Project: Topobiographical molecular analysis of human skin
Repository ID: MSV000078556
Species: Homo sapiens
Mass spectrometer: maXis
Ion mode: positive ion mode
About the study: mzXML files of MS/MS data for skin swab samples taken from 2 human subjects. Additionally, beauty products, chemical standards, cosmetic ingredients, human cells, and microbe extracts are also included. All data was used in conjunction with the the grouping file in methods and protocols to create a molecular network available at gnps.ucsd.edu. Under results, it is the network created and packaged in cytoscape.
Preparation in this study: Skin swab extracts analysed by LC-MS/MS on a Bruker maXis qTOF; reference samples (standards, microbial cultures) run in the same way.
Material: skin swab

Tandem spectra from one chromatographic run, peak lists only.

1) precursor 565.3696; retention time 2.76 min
133.085 19; 177.111 15; 221.137 7; 265.165 7; 309.190 6; 459.276 5; 503.303 5; 547.331 100; 548.335 34; 549.336 8; 565.362 35

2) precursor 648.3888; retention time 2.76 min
89.061 9; 99.044 14; 103.044 12; 133.090 16; 147.042 11; 156.152 11; 177.111 17; 189.054 10; 211.131 10; 215.105 10; 221.142 10; 243.108 10; 243.131 10; 265.175 10; 287.138 10; 305.155 16; 331.181 11; 337.102 16; 349.183 12; 365.133 17; 481.261 12; 589.790 10; 605.636 11; 631.355 100; 632.356 22; 633.357 19; 643.977 11; 646.067 10

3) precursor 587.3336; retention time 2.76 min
111.045 8; 133.085 22; 155.071 9; 175.093 8; 177.112 12; 199.097 10; 217.106 9; 219.119 5; 221.136 10; 239.147 4; 261.135 11; 283.171 6; 287.148 5; 288.156 5; 305.158 22; 306.162 5; 349.186 11; 367.189 4; 375.203 6; 437.239 6; 455.245 6; 481.272 4; 499.278 6; 543.301 9; 544.295 4; 585.290 32; 585.642 8; 587.327 100

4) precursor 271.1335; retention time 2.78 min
100.990 48; 113.040 33; 115.990 35; 133.083 80; 145.011 48; 146.091 32; 161.068 38; 163.033 42; 175.098 32; 177.091 33; 177.114 42; 182.068 35; 183.077 67; 188.104 33; 189.044 100; 211.068 41; 211.984 33; 221.141 61; 222.136 33; 229.218 41; 233.070 57; 235.134 42; 249.112 36; 251.079 51; 257.089 36; 259.092 39; 263.139 35; 266.170 33

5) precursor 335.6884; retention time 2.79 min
133.087 7; 155.108 12; 161.063 9; 166.092 9; 167.092 7; 175.094 8; 182.065 8; 186.088 9; 200.054 8; 209.100 8; 228.138 8; 230.111 20; 233.073 9; 241.132 7; 251.079 10; 252.125 22; 257.118 7; 261.129 11; 276.142 8; 296.145 8; 316.186 28; 316.681 33; 325.194 20; 325.697 14; 327.170 100; 327.671 17; 328.183 7; 333.860 8

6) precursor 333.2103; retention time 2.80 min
105.032 17; 133.086 28; 149.060 53; 151.077 15; 164.068 11; 174.069 11; 177.116 16; 189.047 12; 197.102 13; 207.054 16; 219.122 15; 230.121 15; 233.070 14; 252.121 11; 285.113 14; 287.125 14; 305.158 30; 313.145 19; 314.197 11; 315.125 24; 316.178 68; 316.682 11; 317.147 12; 324.694 15; 327.170 100; 327.671 44; 328.169 11; 331.161 16

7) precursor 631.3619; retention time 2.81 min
99.044 17; 131.069 15; 133.085 91; 155.072 21; 175.094 19; 177.112 100; 199.098 19; 217.106 21; 221.136 61; 239.148 21; 240.152 15; 243.122 17; 261.133 40; 265.160 21; 283.169 21; 288.151 17; 303.138 18; 305.159 64; 331.174 25; 349.184 30; 393.212 32; 394.207 20; 411.221 24; 437.233 33; 481.261 18; 499.274 19; 543.298 33; 587.325 31

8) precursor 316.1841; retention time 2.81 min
99.042 25; 100.055 15; 125.060 23; 131.069 26; 133.086 63; 144.074 16; 149.058 100; 155.071 27; 166.089 16; 173.075 19; 177.112 19; 197.106 45; 219.121 39; 221.134 24; 233.065 23; 235.094 16; 241.137 24; 243.125 19; 255.072 17; 263.151 28; 274.143 16; 294.163 27; 295.100 16; 301.150 21; 305.159 45; 305.678 21; 307.176 24; 307.674 25

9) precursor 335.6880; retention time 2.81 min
99.039 10; 121.039 8; 133.086 17; 137.059 10; 168.075 6; 183.083 9; 186.088 7; 196.109 8; 208.098 14; 217.102 10; 218.112 6; 219.122 6; 221.097 7; 230.110 7; 232.125 7; 252.122 11; 261.124 10; 274.135 12; 296.160 8; 303.139 9; 305.098 7; 305.152 12; 316.183 23; 316.679 22; 318.170 7; 327.168 100; 327.672 13; 328.175 6

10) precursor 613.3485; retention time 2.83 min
593.363 3; 609.307 4; 610.312 35; 610.386 2; 611.312 19; 613.340 100

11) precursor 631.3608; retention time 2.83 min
99.044 20; 131.067 15; 133.085 34; 151.035 9; 155.069 27; 173.078 11; 177.109 54; 199.097 17; 219.120 10; 221.136 20; 239.146 22; 244.121 11; 261.131 23; 265.163 19; 283.169 9; 287.147 17; 305.157 28; 306.151 10; 331.178 17; 349.186 26; 393.210 13; 437.240 14; 438.240 8; 525.291 13; 543.299 18; 587.322 38; 588.331 11; 629.311 100

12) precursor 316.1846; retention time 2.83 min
133.085 64; 149.059 100; 151.099 17; 155.063 18; 167.095 23; 175.094 24; 186.087 35; 188.101 26; 190.048 19; 197.107 35; 203.055 18; 219.121 39; 233.068 18; 241.134 36; 261.133 30; 263.150 21; 271.125 17; 272.152 25; 278.117 20; 287.147 18; 296.680 23; 305.158 39; 307.170 96; 307.676 31; 308.184 22; 314.135 21

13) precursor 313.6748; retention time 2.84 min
133.087 29; 149.058 75; 166.056 18; 166.085 25; 175.094 18; 177.110 46; 185.108 13; 188.107 18; 189.042 18; 208.098 20; 210.112 29; 233.068 35; 241.136 21; 243.117 16; 251.081 19; 252.128 22; 261.132 16; 263.150 17; 277.095 14; 293.201 18; 294.169 27; 296.186 36; 296.684 23; 302.678 15; 305.158 52; 307.173 100; 307.678 38; 308.174 18

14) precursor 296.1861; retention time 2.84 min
102.068 14; 124.080 10; 131.068 8; 133.086 100; 141.112 9; 142.090 11; 146.094 15; 155.098 46; 164.107 11; 166.089 14; 175.094 10; 177.111 74; 178.113 13; 197.110 18; 199.126 42; 219.121 20; 221.137 46; 232.126 10; 239.145 8; 239.235 43; 241.133 9; 243.150 19; 257.247 48; 265.167 8; 272.148 9; 274.168 14; 275.256 16; 294.159 12

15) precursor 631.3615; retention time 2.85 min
111.042 6; 131.072 4; 133.085 20; 155.070 9; 177.112 17; 181.046 5; 195.118 7; 199.096 6; 219.119 6; 221.136 9; 239.148 5; 243.123 6; 261.134 9; 265.164 5; 287.148 4; 305.155 6; 331.176 7; 349.184 10; 350.193 4; 393.211 8; 411.218 5; 437.238 6; 438.238 5; 499.278 5; 543.300 9; 587.323 7; 629.314 38; 631.352 100

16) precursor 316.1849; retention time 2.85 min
99.042 19; 100.992 14; 133.085 30; 149.060 51; 166.087 16; 175.096 66; 177.112 25; 188.100 33; 189.039 19; 197.109 22; 207.051 16; 210.117 17; 217.109 31; 219.121 43; 232.131 36; 233.067 18; 261.140 16; 263.145 24; 272.152 20; 277.095 26; 287.159 18; 297.154 16; 305.159 22; 305.666 16; 307.173 100; 307.206 14; 307.676 30; 308.175 26

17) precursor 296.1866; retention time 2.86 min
102.068 15; 107.050 10; 109.103 13; 122.061 8; 124.079 13; 133.085 100; 134.087 11; 146.094 15; 155.099 55; 157.120 9; 162.063 8; 164.100 8; 177.112 56; 199.124 28; 209.071 8; 221.139 35; 230.145 8; 236.113 11; 239.235 27; 243.148 21; 257.247 70; 265.160 10; 274.169 14; 275.255 13; 285.163 11; 293.145 17; 294.146 39; 296.183 29

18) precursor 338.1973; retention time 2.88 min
99.043 25; 111.046 26; 122.063 20; 133.085 85; 144.077 23; 163.093 19; 175.097 39; 177.111 53; 188.100 19; 195.125 15; 197.109 79; 205.068 21; 219.120 100; 221.138 18; 239.146 24; 241.137 55; 252.137 22; 260.097 16; 261.131 19; 263.150 67; 283.172 20; 285.160 22; 287.149 16; 305.156 49; 307.174 28; 327.171 17; 327.674 15; 335.656 17

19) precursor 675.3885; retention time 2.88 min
99.043 8; 133.085 21; 134.089 4; 155.072 4; 156.073 5; 177.112 16; 199.098 6; 261.131 6; 265.165 7; 283.171 10; 287.149 5; 305.157 11; 306.152 5; 309.188 4; 331.178 4; 349.190 9; 375.203 5; 393.214 8; 394.209 6; 437.238 11; 438.245 4; 525.288 5; 569.319 6; 587.333 5; 629.314 5; 631.355 5; 672.310 5; 675.379 100

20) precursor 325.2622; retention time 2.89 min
94.041 7; 96.085 7; 99.042 8; 103.072 7; 107.069 19; 109.067 7; 111.116 11; 122.036 12; 133.084 13; 134.088 12; 144.075 8; 147.083 8; 163.075 10; 163.132 48; 164.136 15; 200.060 8; 201.187 13; 226.089 7; 229.220 11; 230.108 7; 235.091 9; 242.108 8; 267.267 33; 268.269 8; 285.278 100; 286.281 13; 303.287 26; 305.158 9

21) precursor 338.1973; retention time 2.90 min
99.043 14; 111.044 21; 133.085 100; 155.070 21; 166.092 15; 173.080 17; 175.096 20; 177.111 34; 188.102 10; 197.109 40; 199.092 11; 217.107 18; 219.121 48; 221.134 24; 241.136 90; 243.114 10; 261.133 19; 263.147 44; 283.174 21; 285.161 40; 305.159 23; 307.174 20; 316.678 14; 327.176 23; 327.671 18; 335.652 29; 336.155 17; 336.659 11

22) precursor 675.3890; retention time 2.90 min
133.085 22; 137.061 6; 155.068 9; 175.096 7; 177.112 15; 195.124 4; 199.094 5; 221.138 5; 243.122 3; 261.133 6; 283.177 5; 287.147 4; 305.158 11; 309.193 4; 327.200 3; 347.159 4; 349.185 8; 353.216 6; 375.199 4; 393.210 7; 394.217 4; 419.231 5; 437.236 6; 481.265 4; 543.301 7; 587.336 6; 631.354 6; 675.380 100

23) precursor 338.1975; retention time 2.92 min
99.047 12; 122.064 12; 129.054 9; 133.085 91; 151.095 9; 166.090 11; 173.079 15; 175.095 23; 177.112 48; 188.103 10; 197.108 59; 210.122 8; 217.105 9; 219.121 41; 221.132 13; 239.147 8; 241.135 42; 261.132 16; 263.147 43; 285.163 14; 305.160 13; 316.182 9; 327.171 11; 327.673 19; 329.184 15; 335.654 19; 336.161 14; 338.193 100

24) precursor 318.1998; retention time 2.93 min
102.066 7; 111.073 7; 124.080 20; 131.069 6; 133.086 100; 144.075 7; 146.094 8; 155.098 29; 156.096 10; 164.102 8; 168.106 6; 175.096 6; 177.111 53; 188.099 7; 199.124 26; 219.120 7; 221.137 44; 241.134 8; 243.150 18; 263.144 9; 265.165 17; 266.176 9; 307.671 6; 308.168 7; 309.187 6; 315.660 21; 316.162 13; 318.196 49

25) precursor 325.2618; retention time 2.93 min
107.069 46; 115.078 5; 124.078 4; 129.031 4; 129.087 4; 131.067 4; 133.085 23; 137.057 11; 142.035 5; 143.070 4; 145.122 6; 147.035 5; 153.156 5; 155.100 8; 163.132 100; 164.134 9; 177.112 18; 182.056 5; 202.992 5; 204.070 9; 206.063 5; 222.166 5; 235.122 5; 267.267 8; 285.278 31; 287.152 5; 287.301 6; 303.281 10

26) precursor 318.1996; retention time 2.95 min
102.065 10; 111.071 7; 124.080 20; 133.085 100; 134.087 12; 135.099 6; 142.088 7; 150.059 4; 151.095 6; 155.099 26; 168.105 6; 175.096 5; 177.111 54; 181.044 5; 195.123 6; 199.124 47; 200.128 7; 220.058 5; 221.138 36; 243.152 16; 265.165 14; 274.170 7; 296.182 8; 307.178 7; 307.669 7; 309.185 5; 315.155 5; 316.161 5

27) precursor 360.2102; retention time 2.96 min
133.086 61; 137.061 9; 155.065 10; 163.072 21; 175.094 11; 177.111 26; 197.110 19; 217.107 10; 219.122 22; 230.115 11; 241.134 34; 252.128 15; 261.128 17; 263.148 31; 285.160 19; 305.156 10; 307.673 8; 316.176 8; 327.175 13; 327.200 13; 349.184 68; 349.685 38; 350.185 10; 350.684 13; 357.169 10; 357.671 20; 358.173 8; 360.205 100

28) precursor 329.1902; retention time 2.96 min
125.100 22; 133.085 75; 134.087 23; 137.057 25; 144.075 26; 155.096 30; 166.090 72; 169.134 26; 177.113 89; 188.103 95; 199.129 51; 210.116 74; 211.163 24; 221.137 32; 254.140 23; 265.163 21; 268.268 50; 285.121 26; 286.282 41; 291.100 20; 295.135 46; 309.186 24; 311.131 49; 311.212 25; 318.196 98; 318.696 45; 319.201 23; 327.158 100

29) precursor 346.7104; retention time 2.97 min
133.085 9; 137.059 10; 175.095 5; 177.111 5; 185.114 100; 186.116 15; 208.099 5; 219.122 7; 241.136 5; 263.149 9; 295.130 5; 305.157 4; 327.161 11; 331.170 5; 338.192 39; 338.694 19; 339.192 6; 346.706 5

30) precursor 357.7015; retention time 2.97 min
111.043 11; 113.060 7; 133.085 26; 155.069 9; 166.090 9; 177.111 11; 195.121 13; 197.108 10; 208.101 9; 219.123 26; 221.134 8; 230.116 11; 233.067 9; 241.135 39; 263.147 20; 277.092 8; 282.121 8; 285.163 9; 305.156 16; 307.179 8; 331.174 11; 338.191 45; 338.693 20; 346.708 16; 347.165 11; 349.183 100; 349.684 40; 350.183 20

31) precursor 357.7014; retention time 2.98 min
99.043 5; 122.064 6; 129.054 6; 133.085 32; 151.094 6; 163.074 6; 177.111 15; 197.109 8; 219.122 27; 230.111 13; 233.071 7; 241.136 15; 252.123 11; 261.130 11; 263.146 16; 285.164 11; 296.150 5; 305.156 8; 321.115 5; 331.172 9; 338.192 43; 338.694 25; 339.194 7; 346.704 20; 347.209 8; 349.183 100; 349.684 38; 350.184 9

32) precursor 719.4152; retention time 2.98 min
95.046 5; 99.044 16; 125.061 6; 133.084 19; 134.088 8; 155.069 9; 173.079 6; 177.112 13; 199.089 8; 219.123 5; 221.138 9; 243.124 9; 261.131 5; 265.161 12; 287.144 5; 305.157 8; 327.204 8; 331.173 12; 349.183 9; 375.195 10; 393.211 15; 437.238 8; 455.237 5; 481.259 9; 569.314 6; 631.350 9; 675.381 9; 719.406 100

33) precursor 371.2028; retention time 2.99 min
99.043 8; 100.048 6; 107.081 6; 133.085 26; 137.094 10; 173.077 7; 177.112 8; 191.143 14; 209.153 30; 210.156 10; 217.102 6; 219.117 8; 230.113 15; 239.142 5; 241.134 10; 252.124 23; 263.148 8; 274.137 12; 296.152 10; 303.138 7; 305.157 6; 307.172 9; 349.182 8; 360.206 100; 360.709 51; 361.207 14; 368.720 17; 369.216 6

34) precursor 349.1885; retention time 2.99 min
133.084 30; 134.089 8; 151.094 7; 166.088 7; 177.111 8; 185.114 60; 186.085 10; 186.115 10; 208.097 12; 217.106 7; 219.122 13; 230.113 22; 241.133 17; 261.128 8; 263.148 9; 274.135 11; 285.162 12; 287.145 8; 294.168 7; 296.158 9; 303.140 7; 305.154 9; 338.192 100; 338.694 36; 339.198 8; 346.711 10; 347.165 11; 347.201 11

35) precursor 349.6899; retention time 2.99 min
99.042 10; 129.059 8; 131.070 10; 133.085 20; 173.080 9; 177.109 11; 185.113 100; 186.122 11; 188.100 10; 195.115 8; 208.096 31; 217.101 11; 219.121 9; 230.112 28; 252.126 14; 261.127 10; 263.147 11; 274.139 23; 275.138 9; 296.153 9; 305.158 15; 319.100 9; 338.188 18; 338.695 34; 339.195 15; 339.693 13; 346.711 9; 347.174 15

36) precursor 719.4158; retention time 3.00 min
99.041 17; 111.042 25; 133.085 100; 134.090 18; 155.070 34; 175.096 31; 177.111 86; 178.118 16; 217.107 27; 219.112 20; 221.136 35; 243.123 28; 261.127 22; 265.166 26; 277.104 18; 283.173 29; 305.155 41; 331.168 18; 349.182 64; 371.223 19; 394.227 16; 397.243 18; 437.237 42; 481.267 48; 499.276 20; 587.318 23; 675.378 24; 717.363 30

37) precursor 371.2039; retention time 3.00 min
133.086 27; 134.090 12; 137.095 16; 144.077 11; 149.132 8; 177.109 17; 191.142 43; 208.098 14; 209.151 47; 219.125 11; 230.113 18; 241.135 16; 252.125 13; 261.127 9; 263.145 23; 274.142 11; 296.154 11; 305.156 17; 318.167 9; 337.163 18; 338.187 8; 348.161 14; 349.179 13; 360.206 100; 360.707 41; 361.211 13; 368.717 23; 369.219 11

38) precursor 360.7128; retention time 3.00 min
111.045 14; 133.085 100; 144.076 12; 155.068 25; 163.076 16; 175.095 42; 177.112 39; 185.108 14; 188.101 13; 197.107 39; 217.106 17; 219.121 65; 232.127 21; 239.147 14; 241.135 67; 261.129 17; 263.147 52; 264.150 14; 285.160 23; 305.159 15; 306.163 12; 307.171 23; 338.190 15; 349.679 21; 350.181 14; 351.196 84; 351.696 24; 359.184 27

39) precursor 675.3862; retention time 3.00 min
99.041 7; 133.085 27; 155.069 5; 175.092 5; 177.110 17; 199.102 5; 219.117 6; 221.137 5; 283.177 6; 305.158 6; 309.193 4; 331.170 8; 337.165 5; 353.209 5; 375.200 5; 393.212 6; 437.238 7; 463.255 4; 481.257 4; 485.302 4; 525.281 5; 673.337 100

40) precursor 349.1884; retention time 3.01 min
133.085 47; 155.097 9; 166.090 20; 175.099 8; 177.110 29; 185.113 86; 188.101 14; 197.107 9; 199.124 16; 201.121 8; 210.115 10; 221.137 18; 232.129 8; 243.150 30; 252.128 11; 254.138 10; 265.161 11; 274.137 8; 283.173 8; 287.180 13; 296.156 8; 309.182 13; 310.091 8; 338.194 24; 340.207 100; 340.710 43; 341.208 13; 349.187 23

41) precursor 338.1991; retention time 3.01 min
133.085 48; 144.077 12; 146.092 7; 155.098 17; 166.088 7; 168.106 5; 175.097 6; 177.111 40; 188.102 9; 196.084 6; 199.125 16; 210.114 11; 219.123 6; 221.137 26; 232.131 6; 233.069 9; 243.151 7; 251.076 6; 254.144 8; 265.163 12; 307.170 5; 318.196 6; 318.695 12; 319.196 5; 329.186 100; 329.687 36; 330.192 8; 331.171 5

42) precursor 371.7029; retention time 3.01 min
111.041 24; 133.085 64; 137.095 38; 166.086 14; 177.113 20; 186.088 15; 191.141 76; 208.099 34; 209.152 83; 221.140 17; 230.111 16; 233.066 15; 241.133 15; 252.125 57; 263.148 15; 274.139 16; 296.150 29; 305.154 20; 318.160 23; 329.176 15; 348.159 44; 349.183 23; 360.202 53; 360.707 100; 361.207 36; 369.215 29; 369.717 18; 371.699 61

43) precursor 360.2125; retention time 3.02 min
111.043 8; 133.085 38; 155.068 8; 175.096 8; 177.111 17; 188.101 18; 197.108 25; 210.116 14; 219.121 24; 221.139 6; 232.128 7; 239.151 7; 241.135 40; 254.139 9; 263.146 23; 285.160 14; 305.158 9; 307.172 8; 316.173 6; 327.197 7; 338.192 7; 340.709 13; 349.183 11; 349.220 7; 349.721 6; 351.199 100; 351.699 31; 352.201 10

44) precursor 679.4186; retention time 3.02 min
131.072 7; 133.085 47; 161.117 4; 175.098 7; 177.112 32; 178.111 4; 203.129 4; 219.122 4; 220.130 5; 221.137 31; 222.139 5; 265.163 16; 266.170 4; 283.169 5; 309.188 12; 327.203 4; 353.214 13; 365.188 3; 379.174 4; 397.248 7; 441.267 6; 485.293 4; 503.303 5; 547.334 6; 635.389 4; 636.396 4; 676.378 5; 679.411 100

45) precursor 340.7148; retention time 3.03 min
102.067 12; 111.072 11; 117.091 4; 124.079 11; 131.070 6; 133.085 96; 134.088 9; 146.092 8; 151.093 4; 155.098 47; 163.074 11; 164.105 4; 175.093 6; 177.111 100; 178.111 9; 195.119 6; 199.124 62; 221.138 51; 239.148 9; 243.150 14; 265.163 15; 287.176 5; 309.191 9; 318.192 10; 318.697 5; 327.200 8; 329.688 12; 339.188 6

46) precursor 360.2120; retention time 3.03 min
133.085 67; 144.076 8; 163.076 8; 166.090 14; 175.096 15; 177.111 32; 188.103 12; 197.108 29; 210.116 8; 217.105 8; 219.121 41; 221.136 9; 232.128 12; 241.136 53; 254.141 12; 261.132 7; 263.147 34; 285.161 18; 305.156 11; 307.175 13; 327.201 8; 338.193 8; 340.708 21; 341.210 9; 349.222 11; 351.199 100; 351.700 35; 352.203 10

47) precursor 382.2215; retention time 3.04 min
111.044 7; 133.085 24; 177.110 10; 197.108 5; 208.100 5; 219.120 7; 221.136 5; 230.112 8; 241.134 15; 252.126 9; 261.133 5; 263.147 12; 274.139 10; 285.161 9; 303.143 5; 305.154 8; 318.162 5; 347.168 9; 349.182 8; 360.208 5; 371.197 100; 371.697 47; 372.199 17; 372.701 5; 375.197 6; 379.178 6; 379.701 10; 380.185 7

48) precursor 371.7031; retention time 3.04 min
99.044 8; 133.084 52; 134.087 13; 164.073 8; 177.111 20; 186.086 13; 208.099 26; 219.122 15; 230.113 44; 241.133 9; 252.125 37; 259.111 10; 261.129 16; 263.148 10; 274.137 29; 287.143 10; 296.151 29; 303.142 9; 305.158 22; 331.172 10; 347.163 24; 349.182 21; 360.204 45; 360.706 100; 361.206 21; 361.710 15; 368.721 8; 369.221 31

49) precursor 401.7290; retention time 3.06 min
133.085 8; 177.111 6; 230.111 6; 241.134 5; 252.124 9; 263.147 6; 274.139 5; 296.151 7; 305.157 4; 307.176 4; 349.181 7; 382.219 27; 382.719 17; 383.149 6; 390.731 25; 391.233 19; 391.738 7; 393.209 100; 393.711 34; 394.212 8

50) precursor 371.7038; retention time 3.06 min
99.043 12; 133.086 46; 134.088 11; 177.111 13; 185.113 13; 186.085 11; 197.108 13; 208.098 20; 209.152 27; 211.168 18; 219.122 21; 230.113 42; 241.134 13; 252.126 33; 261.131 15; 263.146 15; 274.139 33; 285.158 11; 296.154 22; 305.158 15; 307.180 12; 347.167 16; 349.182 31; 360.204 53; 360.707 100; 361.204 26; 368.722 17; 369.221 14

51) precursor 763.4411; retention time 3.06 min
125.059 28; 133.087 100; 155.072 27; 177.109 47; 181.084 25; 243.124 26; 261.128 63; 265.164 47; 283.171 21; 287.144 38; 305.157 40; 306.166 32; 309.182 36; 349.184 27; 375.196 36; 419.221 23; 437.231 35; 476.233 24; 481.264 34; 569.324 37; 587.316 24; 631.354 24; 675.366 24; 697.364 24; 717.359 24; 719.394 31; 720.416 45; 759.367 22
